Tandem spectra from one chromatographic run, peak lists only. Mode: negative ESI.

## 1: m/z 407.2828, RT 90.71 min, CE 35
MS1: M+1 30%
	343.365 <67>
	389.388 <999>

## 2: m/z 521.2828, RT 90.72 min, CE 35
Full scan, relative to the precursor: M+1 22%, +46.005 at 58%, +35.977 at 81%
	276.961 <135>
	279.205 <999>
	421.103 <84>
	433.403 <987>
	441.276 <101>
	463.478 <80>
	465.419 <281>
	467.402 <460>
	477.259 <139>
	478.047 <118>
	489.776 <100>
	491.234 <127>
	503.215 <783>
	505.251 <131>

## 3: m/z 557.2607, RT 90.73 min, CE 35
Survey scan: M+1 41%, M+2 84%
	279.247 <999>
	401.372 <31>
	521.264 <83>
	538.778 <40>

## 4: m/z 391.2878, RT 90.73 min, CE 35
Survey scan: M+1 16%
	239.097 <38>
	327.310 <117>
	329.242 <102>
	345.204 <999>
	347.375 <91>
	371.444 <35>
	372.667 <41>
	373.285 <563>
	374.254 <122>
	375.242 <31>

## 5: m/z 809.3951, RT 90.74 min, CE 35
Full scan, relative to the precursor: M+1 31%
	645.467 <376>
	651.096 <252>
	663.502 <236>
	668.798 <224>
	695.530 <216>
	713.333 <375>
	719.384 <400>
	731.092 <278>
	739.499 <617>
	757.430 <718>
	762.820 <420>
	765.332 <703>
	790.810 <999>
	791.502 <992>

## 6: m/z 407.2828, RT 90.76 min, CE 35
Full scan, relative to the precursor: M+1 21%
	343.336 <84>
	389.335 <999>

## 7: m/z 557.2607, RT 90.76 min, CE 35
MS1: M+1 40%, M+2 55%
	219.265 <51>
	279.127 <999>
	467.089 <49>
	521.173 <166>
	539.218 <69>
	542.729 <45>

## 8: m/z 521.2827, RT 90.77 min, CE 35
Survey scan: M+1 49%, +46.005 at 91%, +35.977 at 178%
	153.099 <71>
	219.167 <72>
	279.220 <999>
	309.138 <51>
	389.433 <68>
	407.106 <65>
	433.353 <573>
	467.382 <503>
	485.458 <135>
	501.879 <186>
	502.948 <573>
	503.612 <554>
	504.503 <64>
	506.490 <101>

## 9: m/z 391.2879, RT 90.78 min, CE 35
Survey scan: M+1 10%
	337.277 <40>
	345.327 <999>
	347.110 <104>
	363.315 <32>
	373.386 <369>
	374.421 <33>

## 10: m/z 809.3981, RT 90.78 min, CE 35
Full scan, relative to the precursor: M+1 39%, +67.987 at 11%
	257.014 <142>
	555.209 <138>
	611.341 <231>
	629.535 <185>
	669.399 <192>
	695.615 <247>
	721.400 <141>
	733.665 <167>
	756.753 <175>
	757.374 <522>
	757.985 <143>
	765.265 <992>
	773.526 <155>
	791.629 <999>

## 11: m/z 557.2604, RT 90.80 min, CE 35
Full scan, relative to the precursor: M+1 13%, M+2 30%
	219.225 <43>
	279.201 <999>
	373.428 <37>
	521.260 <97>
	539.387 <55>

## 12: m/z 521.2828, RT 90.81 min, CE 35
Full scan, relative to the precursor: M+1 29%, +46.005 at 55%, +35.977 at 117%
	190.903 <140>
	279.311 <999>
	407.209 <66>
	433.396 <265>
	434.760 <59>
	441.108 <122>
	465.553 <59>
	467.353 <405>
	475.096 <101>
	477.301 <115>
	478.364 <154>
	502.781 <384>
	503.433 <466>
	505.459 <100>

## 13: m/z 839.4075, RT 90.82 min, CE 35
	262.013 <525>
	443.242 <493>
	579.983 <496>
	585.500 <461>
	591.492 <810>
	663.217 <421>
	692.999 <676>
	764.815 <827>
	792.542 <811>
	793.729 <999>
	795.665 <422>
	820.675 <407>
	821.640 <895>
	823.233 <507>

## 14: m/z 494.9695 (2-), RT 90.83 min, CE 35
	255.389 <112>
	431.079 <999>
	456.205 <33>
	467.592 <30>
	476.176 <60>
	477.287 <68>
	479.414 <51>

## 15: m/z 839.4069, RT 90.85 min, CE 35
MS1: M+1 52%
	347.651 <461>
	375.254 <508>
	398.419 <916>
	494.119 <530>
	657.314 <382>
	718.258 <723>
	736.367 <613>
	742.987 <470>
	775.235 <481>
	777.211 <756>
	779.788 <652>
	792.628 <999>
	793.570 <668>
	820.952 <838>

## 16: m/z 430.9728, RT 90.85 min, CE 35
	152.980 <355>
	154.184 <183>
	169.102 <972>
	269.124 <633>
	280.930 <999>
	303.108 <187>
	341.338 <252>
	343.136 <210>
	372.931 <190>
	387.359 <325>
	394.419 <132>
	403.310 <293>
	412.459 <362>
	413.466 <499>

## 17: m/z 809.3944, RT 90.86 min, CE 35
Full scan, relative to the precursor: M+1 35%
	536.167 <196>
	611.414 <149>
	669.586 <192>
	703.545 <172>
	719.196 <182>
	721.791 <213>
	725.182 <272>
	731.521 <334>
	757.490 <376>
	762.678 <250>
	764.732 <187>
	765.396 <898>
	790.154 <275>
	791.456 <999>

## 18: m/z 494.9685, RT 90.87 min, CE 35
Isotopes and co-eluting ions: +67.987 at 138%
	255.274 <108>
	431.083 <999>
	476.549 <55>

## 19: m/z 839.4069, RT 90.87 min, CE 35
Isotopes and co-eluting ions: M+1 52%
	496.208 <348>
	509.328 <295>
	725.121 <279>
	726.741 <462>
	750.678 <253>
	774.257 <346>
	793.371 <999>
	794.699 <226>
	796.635 <276>
	804.305 <431>
	805.076 <440>
	821.168 <427>
	823.292 <794>
	825.658 <974>

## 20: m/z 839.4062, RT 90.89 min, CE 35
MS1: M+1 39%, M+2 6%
	392.263 <695>
	508.134 <333>
	659.272 <496>
	684.583 <410>
	686.193 <334>
	687.292 <357>
	755.031 <359>
	779.020 <470>
	792.957 <999>
	793.789 <647>
	816.928 <413>
	820.457 <682>
	823.735 <400>
	830.326 <745>

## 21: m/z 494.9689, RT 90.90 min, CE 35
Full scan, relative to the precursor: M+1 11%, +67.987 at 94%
	255.202 <100>
	431.029 <999>
	476.502 <48>
	477.267 <30>

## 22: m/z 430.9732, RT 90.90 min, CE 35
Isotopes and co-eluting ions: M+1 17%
	152.999 <357>
	168.969 <999>
	269.144 <287>
	281.080 <969>
	287.165 <138>
	317.328 <144>
	339.187 <145>
	340.323 <123>
	341.082 <114>
	366.826 <125>
	370.962 <115>
	411.166 <179>
	412.356 <581>
	413.328 <287>

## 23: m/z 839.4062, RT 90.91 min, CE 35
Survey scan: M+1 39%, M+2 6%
	386.146 <169>
	439.333 <156>
	482.302 <393>
	623.909 <320>
	662.392 <374>
	678.167 <279>
	757.984 <287>
	793.823 <999>
	794.755 <365>
	796.556 <583>
	799.812 <255>
	804.857 <551>
	820.958 <317>
	821.987 <791>

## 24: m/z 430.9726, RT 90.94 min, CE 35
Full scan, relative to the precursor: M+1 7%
	168.993 <804>
	231.124 <63>
	262.215 <67>
	269.000 <253>
	281.033 <999>
	339.374 <131>
	371.134 <68>
	384.158 <76>
	386.227 <157>
	387.179 <199>
	398.346 <94>
	411.317 <67>
	412.344 <137>
	413.266 <492>

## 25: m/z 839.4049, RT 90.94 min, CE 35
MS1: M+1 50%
	387.239 <274>
	435.147 <329>
	510.133 <507>
	578.304 <213>
	585.391 <437>
	684.057 <225>
	723.460 <375>
	755.901 <221>
	793.213 <637>
	794.824 <413>
	795.974 <195>
	802.889 <427>
	821.227 <299>
	822.659 <999>

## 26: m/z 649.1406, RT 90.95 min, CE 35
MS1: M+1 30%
	284.848 <65>
	286.079 <65>
	473.530 <113>
	478.279 <80>
	553.924 <83>
	584.647 <170>
	596.522 <128>
	602.075 <115>
	603.458 <197>
	605.125 <999>
	605.862 <59>
	612.796 <111>
	630.963 <144>
	631.865 <56>

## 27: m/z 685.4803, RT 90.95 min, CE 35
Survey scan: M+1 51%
	255.266 <356>
	256.284 <155>
	279.318 <999>
	280.237 <421>
	423.295 <150>
	424.377 <89>
	602.204 <75>
	640.083 <116>
	641.016 <59>
	642.632 <58>
	648.279 <64>
	668.939 <80>
	671.280 <70>
	677.571 <72>

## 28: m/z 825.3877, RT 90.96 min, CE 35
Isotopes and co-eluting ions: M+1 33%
	475.825 <56>
	535.416 <45>
	545.283 <499>
	563.162 <49>
	645.726 <47>
	728.817 <87>
	729.512 <343>
	747.425 <539>
	762.990 <76>
	763.814 <84>
	772.224 <61>
	781.472 <999>
	806.641 <109>
	807.430 <274>

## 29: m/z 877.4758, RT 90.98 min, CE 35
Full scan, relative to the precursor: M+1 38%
	547.676 <233>
	569.323 <245>
	597.301 <314>
	649.130 <355>
	789.436 <268>
	791.307 <595>
	799.479 <453>
	812.922 <297>
	815.275 <447>
	823.475 <304>
	828.001 <492>
	830.910 <999>
	833.325 <367>
	860.474 <244>

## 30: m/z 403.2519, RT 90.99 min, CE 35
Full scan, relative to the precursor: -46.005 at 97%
	152.827 <47>
	281.272 <47>
	299.171 <72>
	329.106 <48>
	339.286 <314>
	357.230 <260>
	359.375 <432>
	367.407 <44>
	369.220 <89>
	375.393 <43>
	385.243 <999>
	398.398 <59>

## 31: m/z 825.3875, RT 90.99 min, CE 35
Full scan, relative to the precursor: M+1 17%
	494.294 <83>
	519.297 <72>
	545.221 <999>
	563.461 <237>
	667.286 <64>
	685.399 <70>
	711.510 <118>
	729.503 <338>
	746.759 <91>
	747.457 <814>
	763.316 <146>
	781.378 <643>
	806.783 <160>
	807.695 <203>

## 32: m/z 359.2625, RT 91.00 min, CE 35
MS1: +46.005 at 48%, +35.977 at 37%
	341.309 <999>
	343.381 <48>

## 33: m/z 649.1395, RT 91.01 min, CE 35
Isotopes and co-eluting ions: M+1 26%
	341.059 <54>
	355.313 <53>
	477.433 <46>
	494.447 <51>
	548.740 <51>
	587.011 <50>
	603.215 <55>
	604.579 <109>
	605.372 <999>
	618.116 <45>
	629.984 <80>
	630.703 <66>
	631.535 <207>
	641.065 <45>

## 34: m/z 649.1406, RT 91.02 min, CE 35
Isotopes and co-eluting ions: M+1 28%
	474.405 <44>
	594.228 <32>
	602.688 <56>
	603.717 <33>
	605.314 <999>
	626.155 <31>
	631.168 <70>

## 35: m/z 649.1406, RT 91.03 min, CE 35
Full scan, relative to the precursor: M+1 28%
	201.221 <86>
	402.119 <173>
	494.892 <187>
	575.003 <97>
	603.255 <141>
	604.077 <88>
	605.684 <291>
	606.423 <999>
	613.715 <145>
	617.516 <87>
	626.667 <109>
	631.397 <257>
	633.379 <324>
	645.610 <95>

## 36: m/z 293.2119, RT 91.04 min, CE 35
	149.058 <75>
	151.082 <40>
	185.072 <999>
	191.060 <46>
	197.193 <379>
	209.159 <315>
	249.207 <147>
	249.965 <76>
	258.994 <40>
	265.264 <129>
	275.018 <719>
	275.895 <61>
	277.983 <39>

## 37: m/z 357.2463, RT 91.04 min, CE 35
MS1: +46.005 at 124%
	187.049 <35>
	243.149 <34>
	269.112 <51>
	271.326 <70>
	297.202 <41>
	299.280 <47>
	313.277 <77>
	315.041 <38>
	323.256 <71>
	339.251 <999>
	341.343 <210>

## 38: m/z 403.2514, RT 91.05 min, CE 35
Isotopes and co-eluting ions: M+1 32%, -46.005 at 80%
	152.892 <120>
	170.069 <111>
	250.057 <52>
	269.062 <85>
	323.252 <65>
	339.195 <476>
	357.178 <317>
	359.151 <300>
	361.400 <77>
	367.156 <50>
	369.243 <133>
	384.387 <145>
	385.289 <999>
	387.423 <863>

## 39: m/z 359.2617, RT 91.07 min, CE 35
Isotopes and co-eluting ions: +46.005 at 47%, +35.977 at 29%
	341.311 <999>

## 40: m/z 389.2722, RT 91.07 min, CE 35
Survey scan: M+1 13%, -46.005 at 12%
	343.124 <54>
	345.269 <33>
	371.318 <999>
	372.336 <108>
	373.400 <141>

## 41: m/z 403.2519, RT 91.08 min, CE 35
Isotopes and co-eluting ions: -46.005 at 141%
	149.153 <103>
	205.215 <49>
	273.316 <74>
	313.256 <92>
	339.302 <329>
	353.279 <87>
	357.228 <581>
	358.063 <159>
	359.109 <112>
	367.446 <103>
	369.085 <119>
	373.956 <69>
	385.242 <999>
	387.446 <725>

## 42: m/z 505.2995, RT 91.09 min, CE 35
	204.961 <45>
	249.230 <189>
	255.293 <999>
	267.131 <187>
	279.222 <43>
	335.373 <41>
	337.360 <43>
	425.390 <94>
	451.506 <45>
	459.397 <217>
	461.513 <182>
	468.432 <43>
	473.214 <64>
	487.029 <191>

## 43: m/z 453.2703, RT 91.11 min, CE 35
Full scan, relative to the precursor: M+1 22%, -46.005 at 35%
	407.371 <999>
	435.200 <40>

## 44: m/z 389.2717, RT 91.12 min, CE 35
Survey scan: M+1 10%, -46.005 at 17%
	343.193 <36>
	345.351 <44>
	371.327 <999>
	372.436 <175>
	373.370 <124>

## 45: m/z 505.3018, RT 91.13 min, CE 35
	231.071 <48>
	249.068 <152>
	255.297 <999>
	267.063 <147>
	281.349 <54>
	307.330 <111>
	379.134 <35>
	407.329 <35>
	449.415 <41>
	459.408 <244>
	461.164 <226>
	469.446 <30>
	473.454 <52>
	487.267 <155>

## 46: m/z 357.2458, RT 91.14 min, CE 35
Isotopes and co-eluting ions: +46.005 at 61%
	227.183 <80>
	243.008 <91>
	257.118 <93>
	271.119 <92>
	285.228 <82>
	297.338 <84>
	299.361 <48>
	313.326 <79>
	315.261 <76>
	321.202 <61>
	323.339 <118>
	338.721 <132>
	339.367 <999>
	341.281 <212>

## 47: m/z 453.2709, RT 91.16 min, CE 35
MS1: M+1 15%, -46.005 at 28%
	407.359 <999>
	435.025 <58>

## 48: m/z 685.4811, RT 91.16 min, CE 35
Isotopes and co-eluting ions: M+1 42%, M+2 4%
	279.343 <999>
	423.371 <115>
	633.897 <32>
	667.169 <43>
	667.917 <32>

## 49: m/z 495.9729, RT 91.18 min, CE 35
	431.054 <999>
	432.094 <794>
	459.153 <44>

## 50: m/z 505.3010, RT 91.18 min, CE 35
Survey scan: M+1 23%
	249.132 <686>
	267.244 <415>
	279.305 <108>
	303.255 <72>
	307.316 <396>
	323.314 <108>
	391.052 <100>
	437.456 <62>
	459.504 <999>
	460.705 <127>
	461.436 <161>
	469.316 <183>
	470.144 <146>
	487.159 <525>

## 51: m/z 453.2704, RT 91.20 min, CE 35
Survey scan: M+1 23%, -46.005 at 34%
	407.418 <999>
	435.137 <52>

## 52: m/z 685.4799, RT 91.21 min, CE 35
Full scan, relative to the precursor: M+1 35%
	279.326 <999>
	423.409 <108>
	667.331 <49>

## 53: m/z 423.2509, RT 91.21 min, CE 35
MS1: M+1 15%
	255.298 <999>
	405.283 <31>

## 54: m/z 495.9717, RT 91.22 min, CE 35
	257.239 <36>
	431.135 <399>
	432.134 <999>
	460.275 <32>

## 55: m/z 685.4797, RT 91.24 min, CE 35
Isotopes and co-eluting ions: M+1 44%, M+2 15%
	255.289 <275>
	279.342 <999>
	423.178 <153>
	624.991 <44>
	667.597 <36>
	668.388 <32>

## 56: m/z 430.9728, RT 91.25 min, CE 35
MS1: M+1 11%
	169.032 <944>
	230.782 <113>
	269.272 <104>
	280.935 <999>
	282.130 <150>
	371.133 <51>
	381.280 <47>
	386.010 <64>
	400.707 <52>
	413.466 <166>
	414.664 <47>
	416.382 <63>
	429.426 <33>

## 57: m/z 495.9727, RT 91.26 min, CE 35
	431.215 <278>
	432.183 <999>
	459.317 <56>
	477.437 <40>
	478.348 <51>

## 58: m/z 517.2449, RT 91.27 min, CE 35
	175.096 <146>
	322.750 <231>
	349.221 <200>
	387.681 <254>
	411.482 <122>
	427.310 <165>
	446.977 <196>
	449.318 <126>
	454.468 <353>
	463.356 <999>
	467.219 <129>
	473.463 <187>
	489.201 <292>
	494.765 <142>

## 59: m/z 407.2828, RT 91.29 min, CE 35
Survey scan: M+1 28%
	343.312 <71>
	389.355 <999>

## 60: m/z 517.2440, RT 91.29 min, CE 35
	263.297 <663>
	288.994 <958>
	379.079 <534>
	385.450 <749>
	449.542 <373>
	459.255 <999>
	463.487 <817>
	471.168 <556>
	473.330 <545>
	485.231 <389>
	498.004 <519>
	498.886 <400>
	499.752 <794>
	502.214 <402>

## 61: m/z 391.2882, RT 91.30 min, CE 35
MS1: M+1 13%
	316.984 <33>
	327.372 <106>
	337.309 <66>
	345.255 <999>
	347.070 <101>
	355.184 <36>
	372.765 <44>
	373.384 <291>

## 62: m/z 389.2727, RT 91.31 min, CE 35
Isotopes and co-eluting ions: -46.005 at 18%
	343.273 <48>
	345.264 <40>
	371.329 <999>
	372.308 <124>
	373.302 <102>

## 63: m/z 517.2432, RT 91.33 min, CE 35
	342.361 <107>
	349.240 <137>
	391.256 <101>
	406.194 <119>
	411.476 <360>
	434.085 <196>
	452.336 <105>
	454.076 <149>
	463.498 <999>
	472.350 <180>
	473.373 <112>
	475.574 <143>
	489.238 <127>
	499.157 <536>

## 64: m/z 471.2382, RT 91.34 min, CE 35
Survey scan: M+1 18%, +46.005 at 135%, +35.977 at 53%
	245.107 <72>
	261.212 <67>
	262.198 <104>
	295.290 <999>
	305.229 <164>
	311.340 <307>
	355.361 <67>
	373.241 <70>
	409.420 <308>
	415.396 <113>
	425.224 <62>
	427.300 <495>
	453.217 <527>
	454.055 <74>

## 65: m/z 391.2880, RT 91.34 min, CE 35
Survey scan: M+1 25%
	301.141 <36>
	305.311 <31>
	327.404 <255>
	337.387 <103>
	345.269 <999>
	347.246 <82>
	373.265 <532>
	374.314 <49>
	375.435 <51>

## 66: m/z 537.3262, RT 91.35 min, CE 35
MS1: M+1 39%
	253.220 <47>
	255.296 <172>
	309.380 <36>
	344.702 <32>
	479.026 <77>
	491.103 <999>
	493.414 <108>
	506.052 <42>
	519.326 <135>

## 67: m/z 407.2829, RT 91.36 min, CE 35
	389.353 <999>

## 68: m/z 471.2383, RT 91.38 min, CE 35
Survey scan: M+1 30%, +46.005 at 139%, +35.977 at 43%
	147.183 <50>
	262.045 <78>
	295.296 <999>
	305.111 <163>
	311.313 <264>
	409.340 <271>
	424.954 <117>
	426.181 <233>
	427.150 <215>
	427.825 <59>
	435.106 <75>
	452.459 <226>
	453.341 <337>
	454.303 <83>

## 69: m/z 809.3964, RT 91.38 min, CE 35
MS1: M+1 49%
	309.023 <150>
	485.260 <117>
	515.446 <172>
	543.323 <129>
	551.318 <999>
	731.454 <366>
	745.065 <178>
	762.703 <162>
	763.735 <175>
	765.624 <616>
	779.732 <134>
	790.383 <301>
	791.596 <431>
	795.389 <312>

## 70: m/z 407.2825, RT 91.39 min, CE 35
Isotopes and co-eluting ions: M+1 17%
	343.389 <76>
	389.342 <999>

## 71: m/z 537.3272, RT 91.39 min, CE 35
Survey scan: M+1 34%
	195.006 <49>
	253.027 <49>
	255.294 <335>
	363.298 <42>
	479.498 <34>
	490.666 <112>
	491.305 <999>
	493.126 <180>
	513.471 <33>
	518.602 <72>
	519.399 <77>

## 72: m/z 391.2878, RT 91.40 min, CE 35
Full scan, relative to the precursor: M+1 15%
	329.333 <30>
	345.236 <999>
	347.101 <102>
	371.113 <34>
	373.272 <593>
	374.255 <33>
	375.678 <43>

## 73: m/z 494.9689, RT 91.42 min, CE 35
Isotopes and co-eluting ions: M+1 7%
	255.272 <96>
	431.068 <999>

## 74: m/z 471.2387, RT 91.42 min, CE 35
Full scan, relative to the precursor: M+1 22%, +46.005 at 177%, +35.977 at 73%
	261.109 <286>
	262.236 <96>
	295.268 <999>
	311.327 <718>
	391.303 <101>
	399.155 <63>
	409.297 <593>
	426.377 <317>
	427.313 <362>
	435.228 <100>
	452.264 <159>
	453.395 <276>
	455.708 <76>
	456.501 <89>

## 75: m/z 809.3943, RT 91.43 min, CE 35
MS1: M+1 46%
	309.059 <256>
	478.435 <169>
	551.411 <999>
	567.091 <141>
	595.003 <149>
	713.657 <127>
	731.243 <115>
	731.932 <217>
	752.135 <143>
	760.773 <169>
	762.388 <417>
	765.515 <197>
	790.454 <135>
	791.437 <173>

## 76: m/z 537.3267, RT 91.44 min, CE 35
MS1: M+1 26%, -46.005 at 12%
	235.125 <37>
	255.273 <498>
	443.076 <55>
	449.479 <82>
	479.018 <30>
	491.244 <999>
	492.470 <40>
	501.460 <40>
	505.034 <52>
	517.847 <33>
	519.228 <212>
	522.707 <58>

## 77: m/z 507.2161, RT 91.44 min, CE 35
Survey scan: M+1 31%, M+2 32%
	257.036 <320>
	261.207 <262>
	281.222 <456>
	389.160 <171>
	407.183 <402>
	411.499 <202>
	419.471 <192>
	433.512 <184>
	460.740 <877>
	463.293 <795>
	469.068 <253>
	471.283 <999>
	479.419 <320>
	488.743 <705>

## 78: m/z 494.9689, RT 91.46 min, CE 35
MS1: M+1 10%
	255.311 <108>
	431.040 <999>

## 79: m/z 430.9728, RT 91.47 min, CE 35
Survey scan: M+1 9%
	169.022 <940>
	231.063 <126>
	281.016 <999>
	412.218 <35>
	414.195 <41>

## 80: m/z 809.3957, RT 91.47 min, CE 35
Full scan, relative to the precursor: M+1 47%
	309.306 <215>
	355.046 <149>
	385.160 <254>
	429.055 <181>
	473.422 <129>
	551.327 <999>
	567.512 <148>
	584.774 <145>
	711.680 <136>
	731.559 <188>
	762.576 <180>
	765.355 <859>
	790.393 <264>
	791.596 <507>

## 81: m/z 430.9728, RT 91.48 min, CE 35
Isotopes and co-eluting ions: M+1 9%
	168.925 <680>
	169.967 <85>
	231.132 <87>
	269.173 <177>
	281.066 <999>
	282.073 <366>
	341.053 <54>
	367.244 <145>
	385.114 <65>
	386.188 <67>
	387.097 <130>
	412.301 <60>
	413.349 <191>
	414.248 <152>

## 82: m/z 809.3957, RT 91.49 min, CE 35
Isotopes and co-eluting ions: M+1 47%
	355.406 <281>
	456.316 <420>
	517.350 <341>
	536.481 <438>
	551.424 <636>
	552.066 <656>
	583.239 <341>
	681.621 <714>
	722.479 <279>
	765.076 <391>
	766.141 <999>
	773.657 <501>
	791.666 <312>
	792.613 <852>

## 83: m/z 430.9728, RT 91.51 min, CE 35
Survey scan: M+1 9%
	168.911 <772>
	170.071 <32>
	230.922 <111>
	232.060 <32>
	247.294 <38>
	280.976 <999>
	386.449 <33>

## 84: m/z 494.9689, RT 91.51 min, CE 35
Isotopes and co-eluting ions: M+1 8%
	255.282 <82>
	431.043 <999>

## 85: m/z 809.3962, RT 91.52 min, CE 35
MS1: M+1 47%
	301.360 <293>
	309.153 <525>
	511.288 <611>
	517.478 <418>
	551.336 <736>
	552.487 <999>
	612.259 <284>
	638.561 <336>
	681.409 <376>
	737.885 <449>
	765.327 <913>
	766.535 <285>
	791.653 <762>
	792.640 <737>

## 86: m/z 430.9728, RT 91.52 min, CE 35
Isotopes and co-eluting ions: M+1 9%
	168.984 <811>
	169.965 <78>
	219.056 <56>
	230.973 <62>
	269.059 <36>
	281.097 <999>
	282.149 <76>
	344.307 <37>
	388.255 <54>
	413.216 <118>

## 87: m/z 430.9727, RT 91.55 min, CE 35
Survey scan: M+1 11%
	168.983 <747>
	231.047 <58>
	269.217 <36>
	281.072 <999>
	375.815 <34>
	385.292 <37>
	413.460 <108>

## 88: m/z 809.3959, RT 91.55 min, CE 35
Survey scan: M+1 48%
	309.039 <447>
	385.265 <460>
	533.531 <356>
	551.291 <443>
	581.568 <403>
	732.292 <293>
	752.500 <455>
	763.524 <581>
	764.433 <391>
	765.650 <735>
	766.717 <564>
	776.705 <287>
	791.327 <999>
	792.562 <896>

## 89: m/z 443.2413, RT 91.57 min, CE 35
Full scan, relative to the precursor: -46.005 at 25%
	233.042 <129>
	237.191 <131>
	259.155 <174>
	277.310 <169>
	292.931 <376>
	305.230 <130>
	335.367 <195>
	355.318 <124>
	374.083 <112>
	397.044 <439>
	399.288 <444>
	407.350 <258>
	409.282 <230>
	425.010 <999>

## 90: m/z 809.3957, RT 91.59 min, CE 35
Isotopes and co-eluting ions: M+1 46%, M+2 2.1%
	275.008 <336>
	309.917 <410>
	311.316 <232>
	489.484 <303>
	552.531 <301>
	553.381 <330>
	675.722 <277>
	711.585 <716>
	723.285 <330>
	738.850 <192>
	749.360 <752>
	767.578 <999>
	775.516 <667>
	794.711 <253>

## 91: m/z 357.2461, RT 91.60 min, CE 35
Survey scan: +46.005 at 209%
	341.304 <999>

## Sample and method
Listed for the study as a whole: Petroselinum crispum, blank sample
Instrument: LTQ-FT (Thermo Fisher Scientific)
This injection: organism: Petroselinum crispum; tissue: root; cultivar: Paramount
Title: LC-MS analysis of parsley
Repository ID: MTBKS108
